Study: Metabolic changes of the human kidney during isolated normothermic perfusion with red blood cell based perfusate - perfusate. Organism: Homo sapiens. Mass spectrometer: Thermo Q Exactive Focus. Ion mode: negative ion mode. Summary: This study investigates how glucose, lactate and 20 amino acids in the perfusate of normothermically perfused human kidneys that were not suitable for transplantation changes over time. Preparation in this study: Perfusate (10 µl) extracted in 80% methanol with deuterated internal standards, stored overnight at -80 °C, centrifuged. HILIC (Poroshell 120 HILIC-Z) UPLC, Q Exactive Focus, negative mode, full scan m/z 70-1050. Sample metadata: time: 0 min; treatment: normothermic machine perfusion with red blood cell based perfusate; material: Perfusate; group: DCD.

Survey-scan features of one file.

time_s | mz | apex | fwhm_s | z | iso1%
99 | 143.063 | 4.2e5 | 2 | - | -
99 | 143.153 | 5.2e5 | 5 | - | -
100 | 146.965 | 2.0e6 | 23 | - | -
100 | 143.062 | 5.3e5 | 8 | - | -
101 | 143.155 | 3.7e5 | 3 | - | -
104 | 141.017 | 5.9e6 | 20 | - | -
104 | 243.899 | 1.9e6 | 6 | - | -
104 | 132.868 | 8.5e5 | 12 | - | -
104 | 245.894 | 6.8e5 | 10 | 1 | 4
104 | 134.865 | 5.6e5 | 8 | - | -
104 | 89.024 | 3.0e5 | 32 | - | -
104 | 169.834 | 2.9e5 | 9 | - | -
104 | 216.880 | 8.8e5 | 6 | - | -
104 | 120.038 | 5.3e5 | 42 | - | -
104 | 218.876 | 4.7e5 | 6 | - | -
105 | 135.895 | 6.4e5 | 2 | - | -
105 | 191.858 | 7.6e5 | 7 | - | -
105 | 193.854 | 3.2e5 | 7 | - | -
106 | 189.861 | 9.6e5 | 7 | - | -
110 | 137.892 | 3.4e5 | 9 | 1 | 7
111 | 143.062 | 2.9e5 | 5 | - | -
111 | 134.895 | 1.4e7 | 8 | - | -
111 | 136.892 | 3.7e6 | 8 | - | -
111 | 135.895 | 1.5e6 | 8 | - | -
111 | 132.900 | 7.8e5 | 8 | - | -
113 | 117.004 | 4.4e5 | 94 | - | -
113 | 182.093 | 6.1e5 | 14 | 1 | 9
113 | 119.947 | 4.5e5 | 15 | - | -
113 | 216.853 | 3.0e5 | 14 | - | -
114 | 94.925 | 6.2e5 | 6 | - | -
114 | 115.921 | 2.3e6 | 8 | 1 | 10
114 | 130.944 | 1.6e6 | 7 | - | -
114 | 165.019 | 1.3e6 | 33 | - | -
114 | 94.980 | 7.3e5 | 9 | - | -
114 | 172.958 | 3.3e5 | 7 | - | -
114 | 169.017 | 2.7e5 | 26 | - | -
115 | 132.923 | 2.8e5 | 9 | - | -
116 | 121.031 | 3.8e5 | 9 | - | -
116 | 155.001 | 4.7e6 | 8 | - | -
116 | 117.928 | 1.8e6 | 9 | - | -
117 | 239.095 | 2.5e6 | 8 | - | -
119 | 114.934 | 6.9e5 | 9 | - | -
119 | 311.168 | 4.9e5 | 9 | - | -
119 | 265.148 | 2.9e5 | 9 | 1 | 19
119 | 325.184 | 4.5e5 | 9 | 1 | 23
119 | 281.248 | 5.7e6 | 2 | 1 | 18
119 | 311.295 | 3.1e5 | 3 | 1 | 20
119 | 377.236 | 2.9e5 | 2 | 1 | 26
120 | 283.264 | 2.4e7 | 2 | 1 | 19
120 | 116.928 | 1.5e7 | 9 | - | -
120 | 279.233 | 3.6e6 | 3 | 1 | 18
120 | 379.251 | 1.1e6 | 2 | 1 | 21
120 | 269.248 | 8.2e5 | 3 | 1 | 17
120 | 224.061 | 6.2e5 | 4 | 2 | 26
120 | 118.927 | 4.6e5 | 9 | - | -
120 | 317.225 | 3.5e5 | 3 | 1 | 21
120 | 339.199 | 3.2e5 | 8 | 1 | 20
120 | 267.233 | 2.9e5 | 2 | 1 | 19
120 | 255.233 | 3.8e7 | 3 | 1 | 17
120 | 87.009 | 2.3e6 | 9 | - | -
120 | 253.217 | 1.8e6 | 2 | 1 | 16
120 | 351.220 | 1.7e6 | 2 | 1 | 18
120 | 319.240 | 1.2e6 | 2 | 1 | 21
120 | 291.209 | 1.1e6 | 2 | 1 | 16
120 | 277.217 | 4.8e5 | 2 | 1 | 22
120 | 241.217 | 1.4e6 | 2 | 1 | 16
120 | 130.957 | 1.0e6 | 9 | - | -
120 | 151.051 | 1.0e6 | 3 | 1 | 7
120 | 350.358 | 8.1e5 | 2 | 1 | 19
120 | 278.995 | 6.0e5 | 3 | - | -
120 | 225.007 | 4.8e5 | 3 | - | -
120 | 315.254 | 4.3e5 | 3 | 1 | 33
120 | 399.347 | 3.9e5 | 4 | 1 | 28
120 | 132.954 | 3.8e5 | 9 | - | -
121 | 254.371 | 2.2e7 | 3 | 1 | 14
121 | 253.365 | 5.0e6 | 3 | - | -
121 | 227.201 | 2.3e6 | 3 | 1 | 13
121 | 314.392 | 6.2e5 | 2 | 1 | 18
121 | 78.919 | 6.0e5 | 9 | - | -
121 | 252.358 | 5.7e5 | 3 | - | -
121 | 290.347 | 3.6e5 | 2 | 1 | 17
121 | 322.055 | 5.0e6 | 6 | 1 | 8
121 | 80.917 | 6.7e5 | 9 | - | -
121 | 92.928 | 1.6e6 | 11 | - | -
121 | 94.925 | 1.1e6 | 106 | - | -
121 | 380.013 | 4.6e5 | 4 | 1 | 11
122 | 199.170 | 8.7e5 | 3 | 1 | 14
122 | 277.144 | 9.6e5 | 3 | 1 | 20
122 | 398.486 | 2.8e5 | 4 | - | -
123 | 171.139 | 1.0e6 | 4 | 1 | 11
123 | 206.942 | 3.4e5 | 35 | - | -
123 | 248.973 | 2.7e5 | 15 | - | -
123 | 157.123 | 5.9e6 | 4 | 1 | 12
123 | 203.129 | 4.8e6 | 5 | 1 | 11
123 | 129.056 | 1.1e6 | 6 | - | -
123 | 201.066 | 5.1e5 | 13 | - | -
124 | 143.107 | 8.6e8 | 4 | 1 | 9
124 | 287.222 | 7.1e6 | 4 | 1 | 16
124 | 225.110 | 1.9e6 | 4 | 1 | 11
124 | 309.204 | 1.2e6 | 3 | 1 | 22
124 | 293.175 | 4.9e5 | 3 | - | -
124 | 189.113 | 2.7e5 | 5 | - | -
124 | 213.078 | 6.8e5 | 39 | - | -
124 | 205.125 | 4.1e5 | 13 | - | -
124 | 330.918 | 4.1e5 | 11 | - | -
125 | 195.905 | 5.3e5 | 15 | - | -
125 | 171.102 | 3.0e5 | 33 | - | -
126 | 194.905 | 3.3e6 | 16 | - | -
127 | 143.062 | 8.1e5 | 3 | - | -
127 | 129.092 | 7.2e5 | 9 | 1 | 11
129 | 238.912 | 3.9e5 | 100 | - | -
134 | 160.935 | 2.0e6 | 75 | - | -
135 | 115.076 | 6.0e5 | 20 | - | -
141 | 134.865 | 6.5e5 | 70 | - | -
165 | 92.928 | 1.2e6 | 125 | - | -
180 | 279.039 | 5.7e5 | 23 | - | -
186 | 208.934 | 5.1e5 | 59 | - | -
186 | 121.029 | 3.4e5 | 43 | - | -
187 | 171.008 | 1.9e6 | 7 | - | -
187 | 173.005 | 6.6e5 | 7 | - | -
192 | 173.005 | 7.2e5 | 5 | - | -
192 | 171.008 | 2.1e6 | 6 | - | -
194 | 171.008 | 2.2e6 | 1 | 1 | 6
195 | 135.031 | 8.4e6 | 28 | 1 | 4
201 | 197.973 | 7.8e5 | 42 | - | -
202 | 70.946 | 1.7e6 | 51 | - | -
202 | 87.972 | 9.6e5 | 44 | - | -
203 | 72.943 | 1.4e6 | 53 | - | -
205 | 330.918 | 4.5e5 | 47 | - | -
205 | 108.920 | 2.9e5 | 44 | - | -
205 | 123.949 | 5.2e5 | 41 | - | -
206 | 142.973 | 2.8e6 | 45 | - | -
206 | 195.976 | 1.7e6 | 42 | - | -
206 | 193.979 | 1.2e6 | 41 | - | -
206 | 144.970 | 9.4e5 | 45 | - | -
206 | 252.941 | 5.2e5 | 49 | - | -
206 | 106.923 | 2.8e5 | 41 | - | -
206 | 140.976 | 2.7e6 | 45 | - | -
206 | 89.969 | 7.4e5 | 44 | - | -
206 | 125.946 | 5.2e5 | 44 | - | -
207 | 198.954 | 4.6e5 | 46 | - | -
210 | 158.939 | 1.2e6 | 62 | - | -
210 | 162.842 | 7.7e5 | 99 | - | -
210 | 220.971 | 6.5e5 | 64 | - | -
212 | 166.835 | 3.4e5 | 98 | - | -
213 | 164.839 | 8.1e5 | 98 | - | -
215 | 149.031 | 4.1e5 | 33 | - | -
215 | 184.005 | 2.8e5 | 13 | - | -
216 | 148.028 | 9.6e6 | 34 | - | -
216 | 150.025 | 3.4e6 | 34 | 1 | 3
216 | 159.939 | 5.6e5 | 120 | - | -
217 | 96.970 | 1.5e6 | 125 | 1 | 1
217 | 174.964 | 7.4e5 | 12 | - | -
218 | 335.037 | 3.2e5 | 27 | 1 | 11
219 | 333.040 | 3.3e5 | 26 | - | -
221 | 165.019 | 9.6e5 | 58 | - | -
223 | 135.971 | 3.9e5 | 122 | - | -
223 | 132.900 | 1.1e6 | 55 | - | -
229 | 146.046 | 3.1e5 | 86 | - | -
230 | 135.894 | 2.1e6 | 56 | - | -
232 | 261.087 | 4.3e5 | 30 | - | -
237 | 134.894 | 2.0e7 | 58 | - | -
237 | 136.891 | 5.9e6 | 57 | - | -
237 | 137.892 | 5.1e5 | 53 | - | -
238 | 113.055 | 1.0e6 | 31 | 1 | 2
239 | 112.051 | 2.5e7 | 31 | - | -
239 | 175.047 | 5.9e5 | 35 | - | -
246 | 146.966 | 2.3e6 | 92 | - | -
247 | 119.947 | 4.8e5 | 75 | - | -
264 | 194.905 | 9.2e5 | 209 | - | -
271 | 115.007 | 1.0e6 | 414 | - | -
281 | 133.077 | 4.2e5 | 279 | - | -
288 | 112.985 | 3.0e5 | 145 | - | -
321 | 135.894 | 3.2e5 | 69 | - | -
324 | 147.092 | 1.1e6 | 429 | - | -
329 | 146.983 | 4.3e5 | 72 | - | -
333 | 185.012 | 3.5e5 | 57 | - | -
335 | 201.038 | 1.5e6 | 47 | - | -
336 | 376.110 | 4.5e5 | 55 | - | -
337 | 89.024 | 8.3e7 | 57 | - | -
337 | 188.045 | 1.6e6 | 46 | - | -
337 | 115.021 | 2.8e5 | 60 | - | -
337 | 158.072 | 9.2e5 | 427 | - | -
339 | 187.042 | 2.4e7 | 46 | - | -
339 | 186.045 | 5.7e6 | 47 | - | -
339 | 90.027 | 2.9e6 | 57 | - | -
339 | 171.027 | 8.8e5 | 69 | - | -
339 | 277.073 | 7.6e5 | 65 | - | -
339 | 89.047 | 2.8e5 | 6 | - | -
342 | 269.087 | 1.2e6 | 57 | - | -
342 | 91.028 | 5.4e5 | 51 | - | -
395 | 243.899 | 6.4e5 | 77 | - | -
413 | 160.935 | 3.2e5 | 134 | - | -
444 | 277.073 | 7.1e5 | 48 | - | -
450 | 186.103 | 1.7e6 | 3 | - | -
453 | 186.103 | 1.7e6 | 203 | - | -
457 | 217.030 | 2.4e6 | 49 | - | -
459 | 215.032 | 7.2e6 | 49 | - | -
459 | 278.981 | 1.1e6 | 48 | - | -
462 | 216.036 | 4.7e5 | 46 | - | -
463 | 367.105 | 9.0e5 | 27 | - | -
463 | 225.061 | 6.0e5 | 37 | 1 | 7
464 | 242.051 | 4.0e6 | 51 | - | -
465 | 243.055 | 2.8e5 | 41 | - | -
465 | 359.119 | 5.8e5 | 39 | - | -
466 | 101.024 | 6.9e5 | 64 | - | -
466 | 143.035 | 6.8e5 | 61 | - | -
471 | 179.056 | 9.7e6 | 61 | 1 | 6
471 | 222.076 | 3.3e5 | 47 | - | -
471 | 239.077 | 6.1e6 | 60 | 1 | 9
472 | 161.045 | 1.1e6 | 61 | - | -
475 | 71.014 | 2.9e5 | 4 | - | -
476 | 369.120 | 2.5e6 | 35 | 1 | 13
476 | 113.024 | 6.7e5 | 60 | - | -
477 | 368.124 | 5.9e5 | 39 | - | -
478 | 246.121 | 3.9e5 | 59 | - | -
482 | 167.021 | 3.1e6 | 16 | - | -
482 | 84.009 | 3.4e5 | 101 | - | -
486 | 271.103 | 8.9e5 | 26 | - | -
486 | 361.134 | 3.3e5 | 32 | - | -
487 | 121.031 | 5.0e5 | 279 | - | -
490 | 266.088 | 5.6e5 | 27 | - | -
490 | 245.070 | 6.8e5 | 36 | 1 | 27
491 | 244.067 | 1.1e7 | 37 | - | -
493 | 242.096 | 5.3e5 | 30 | - | -
493 | 163.061 | 5.6e5 | 31 | - | -
494 | 181.071 | 5.9e7 | 33 | 1 | 7
494 | 241.092 | 6.2e6 | 33 | - | -
494 | 363.150 | 4.8e5 | 23 | - | -
495 | 217.048 | 1.9e7 | 37 | 1 | 7
495 | 279.089 | 6.1e5 | 45 | - | -
497 | 146.046 | 8.8e5 | 13 | 1 | 6
498 | 308.098 | 7.7e5 | 7 | 1 | 11
498 | 371.136 | 1.1e7 | 26 | - | -
498 | 310.114 | 6.1e6 | 7 | 1 | 11
498 | 128.035 | 1.6e7 | 8 | 1 | 6
498 | 227.077 | 6.1e5 | 19 | - | -
499 | 227.960 | 4.3e5 | 7 | - | -
500 | 372.139 | 1.4e6 | 25 | 1 | 22
502 | 370.139 | 2.8e6 | 26 | - | -
504 | 171.066 | 5.1e5 | 8 | 1 | 9
505 | 141.067 | 2.9e5 | 9 | 1 | 8
505 | 367.135 | 1.2e6 | 7 | 1 | 12
505 | 185.056 | 5.3e6 | 9 | 1 | 7
506 | 280.996 | 5.7e5 | 30 | - | -
507 | 164.071 | 4.9e5 | 30 | - | -
509 | 285.045 | 5.9e5 | 79 | 1 | 5
510 | 103.003 | 4.3e5 | 16 | - | -
510 | 132.868 | 1.4e6 | 155 | - | -
517 | 130.087 | 1.5e6 | 25 | - | -
524 | 123.021 | 4.4e5 | 32 | - | -
524 | 136.863 | 3.2e5 | 148 | - | -
526 | 134.865 | 1.3e6 | 138 | - | -
537 | 128.035 | 3.4e6 | 13 | 1 | 6
559 | 185.056 | 1.2e6 | 15 | - | -
570 | 116.072 | 4.8e5 | 20 | - | -
585 | 127.001 | 7.2e5 | 57 | - | -
589 | 105.019 | 3.7e5 | 19 | - | -
590 | 172.958 | 3.8e5 | 106 | - | -
590 | 146.046 | 2.1e6 | 82 | - | -
592 | 146.966 | 1.9e6 | 86 | - | -
592 | 105.019 | 4.1e5 | 3 | - | -
594 | 156.991 | 4.5e5 | 107 | - | -
596 | 141.017 | 1.3e7 | 109 | 1 | 5
596 | 231.023 | 2.7e5 | 31 | 1 | 8
598 | 105.019 | 4.8e5 | 37 | - | -
608 | 123.021 | 1.0e6 | 29 | - | -
610 | 234.975 | 3.6e5 | 70 | - | -
627 | 179.056 | 3.0e5 | 50 | - | -
628 | 159.077 | 3.9e5 | 21 | - | -
630 | 247.990 | 3.2e5 | 83 | - | -
632 | 105.019 | 3.2e5 | 18 | - | -
643 | 165.019 | 3.2e6 | 86 | 1 | 9
643 | 187.097 | 4.9e5 | 13 | - | -
647 | 121.029 | 5.2e5 | 92 | - | -
647 | 127.051 | 3.3e5 | 12 | - | -
647 | 103.003 | 3.1e5 | 44 | - | -
648 | 146.065 | 6.7e5 | 13 | - | -
649 | 145.062 | 1.2e7 | 14 | - | -
649 | 194.906 | 1.9e6 | 26 | - | -
650 | 194.915 | 4.5e5 | 4 | - | -
650 | 232.046 | 3.2e5 | 17 | 1 | 9
650 | 315.041 | 5.5e5 | 7 | 1 | 10
652 | 129.019 | 3.0e6 | 13 | - | -
652 | 112.937 | 2.7e5 | 12 | - | -
653 | 173.009 | 1.2e7 | 13 | 1 | 7
653 | 111.008 | 3.6e5 | 13 | 1 | 6
653 | 85.029 | 4.0e5 | 13 | - | -
654 | 352.996 | 2.5e6 | 11 | 1 | 10
655 | 356.991 | 8.6e5 | 10 | 1 | 11
657 | 369.982 | 3.1e5 | 12 | - | -
658 | 348.000 | 2.7e7 | 13 | - | -
658 | 94.990 | 8.1e5 | 23 | - | -
658 | 173.496 | 6.8e5 | 11 | - | -
658 | 697.007 | 3.0e5 | 10 | 1 | 54
658 | 696.009 | 3.0e5 | 9 | - | -
660 | 348.999 | 8.8e6 | 11 | - | -
660 | 351.997 | 4.0e5 | 11 | - | -
662 | 157.091 | 5.5e6 | 12 | - | -
662 | 350.001 | 9.2e5 | 12 | - | -
662 | 156.084 | 5.8e5 | 11 | - | -
662 | 174.937 | 3.0e5 | 7 | - | -
664 | 172.998 | 3.7e6 | 11 | - | -
664 | 173.499 | 3.0e5 | 10 | - | -
664 | 347.002 | 1.8e7 | 12 | - | -
664 | 173.995 | 1.4e6 | 11 | - | -
664 | 350.994 | 8.5e5 | 12 | - | -
666 | 96.960 | 1.3e6 | 13 | - | -
666 | 391.008 | 7.8e5 | 17 | 1 | 19
668 | 464.991 | 3.2e5 | 18 | 1 | 13
668 | 215.067 | 1.2e6 | 12 | 1 | 8
670 | 164.011 | 2.3e7 | 11 | 1 | 2
670 | 87.009 | 1.1e6 | 36 | - | -
670 | 120.038 | 9.0e5 | 278 | 1 | 2
670 | 117.019 | 5.9e5 | 13 | 1 | 5
670 | 158.939 | 5.0e5 | 22 | - | -
670 | 329.030 | 5.2e7 | 11 | 1 | 11
670 | 291.083 | 4.5e7 | 15 | 1 | 11
670 | 389.050 | 2.5e6 | 15 | 1 | 13
670 | 333.022 | 9.7e5 | 11 | 1 | 11
670 | 616.115 | 6.6e5 | 12 | 1 | 26
670 | 351.011 | 6.5e5 | 12 | - | -
670 | 307.554 | 3.7e5 | 11 | 1 | 8
671 | 172.900 | 1.3e6 | 21 | - | -
671 | 156.022 | 7.0e5 | 6 | 2 | 13
671 | 313.052 | 2.7e6 | 5 | 1 | 17
671 | 174.898 | 1.2e6 | 23 | - | -
671 | 329.531 | 6.2e5 | 9 | 1 | 5
671 | 659.066 | 5.4e5 | 9 | 1 | 28
672 | 133.050 | 5.4e5 | 29 | - | -
672 | 112.985 | 4.7e5 | 259 | - | -
673 | 166.007 | 4.8e5 | 12 | 2 | 11
674 | 164.513 | 2.5e6 | 11 | - | -
675 | 145.050 | 5.5e5 | 9 | 1 | 7
675 | 128.951 | 4.2e5 | 21 | - | -
684 | 288.072 | 1.8e7 | 12 | 1 | 12
684 | 346.099 | 1.1e7 | 84 | 1 | 14
684 | 286.078 | 4.5e6 | 62 | 1 | 7
684 | 270.062 | 3.9e5 | 12 | 1 | 11
685 | 94.980 | 1.6e6 | 66 | - | -
686 | 99.006 | 3.1e5 | 83 | - | -
686 | 166.983 | 7.8e5 | 127 | - | -
690 | 196.976 | 2.8e5 | 11 | 1 | 6
690 | 289.104 | 4.7e6 | 9 | 1 | 11
693 | 387.080 | 3.7e5 | 7 | - | -
693 | 373.065 | 3.1e5 | 8 | - | -
693 | 366.044 | 7.2e5 | 9 | 1 | 11
693 | 389.060 | 4.4e5 | 7 | 1 | 12
694 | 194.905 | 1.5e6 | 13 | - | -
694 | 175.061 | 6.4e5 | 12 | 1 | 8
694 | 227.005 | 4.1e5 | 114 | - | -
694 | 174.947 | 5.9e5 | 7 | - | -
694 | 78.959 | 4.9e5 | 7 | - | -
695 | 194.946 | 4.5e5 | 7 | - | -
695 | 177.040 | 2.9e5 | 22 | - | -
695 | 96.969 | 6.3e6 | 13 | - | -
695 | 196.894 | 1.1e6 | 5 | - | -
695 | 180.900 | 7.7e5 | 5 | - | -
696 | 78.959 | 4.8e5 | 1 | - | -
696 | 234.923 | 3.0e5 | 3 | - | -
699 | 235.973 | 2.8e5 | 6 | - | -
699 | 272.924 | 6.6e5 | 27 | - | -
699 | 88.988 | 2.2e6 | 8 | 1 | 2
700 | 272.933 | 2.5e6 | 11 | - | -
700 | 465.068 | 4.7e5 | 7 | - | -
701 | 448.897 | 1.3e6 | 10 | - | -
701 | 174.892 | 1.2e6 | 3 | - | -
701 | 462.042 | 3.3e6 | 30 | - | -
701 | 291.083 | 7.6e5 | 11 | 1 | 12
701 | 464.036 | 6.4e5 | 23 | - | -
702 | 78.958 | 2.0e6 | 4 | - | -
702 | 175.005 | 4.0e5 | 13 | - | -
702 | 256.947 | 3.1e5 | 13 | - | -
703 | 200.953 | 7.9e5 | 19 | - | -
703 | 292.892 | 5.2e5 | 17 | - | -
703 | 639.006 | 3.1e5 | 4 | - | -
703 | 407.837 | 9.3e5 | 12 | - | -
703 | 703.347 | 3.3e5 | 8 | - | -
703 | 133.014 | 4.2e5 | 22 | - | -
703 | 426.020 | 3.4e5 | 17 | - | -
703 | 156.999 | 3.1e5 | 4 | - | -
704 | 174.893 | 1.9e6 | 3 | - | -
704 | 175.016 | 1.9e6 | 4 | - | -
704 | 290.897 | 1.1e6 | 24 | - | -
704 | 80.974 | 2.1e6 | 8 | - | -
704 | 78.956 | 3.3e5 | 6 | - | -
704 | 78.958 | 2.4e6 | 5 | - | -
704 | 819.370 | 5.6e5 | 13 | - | -
704 | 156.998 | 4.4e5 | 8 | - | -
704 | 203.914 | 3.4e5 | 13 | - | -
704 | 121.039 | 2.9e5 | 3 | - | -
705 | 191.019 | 2.0e7 | 18 | - | -
705 | 406.840 | 9.8e5 | 15 | - | -
705 | 366.982 | 4.2e5 | 20 | - | -
705 | 408.835 | 4.2e5 | 12 | - | -
705 | 702.846 | 6.1e6 | 10 | 1 | 11
705 | 175.018 | 2.4e6 | 10 | - | -
705 | 878.805 | 1.9e6 | 9 | 1 | 14
705 | 157.949 | 1.5e6 | 19 | - | -
705 | 358.905 | 6.3e5 | 17 | - | -
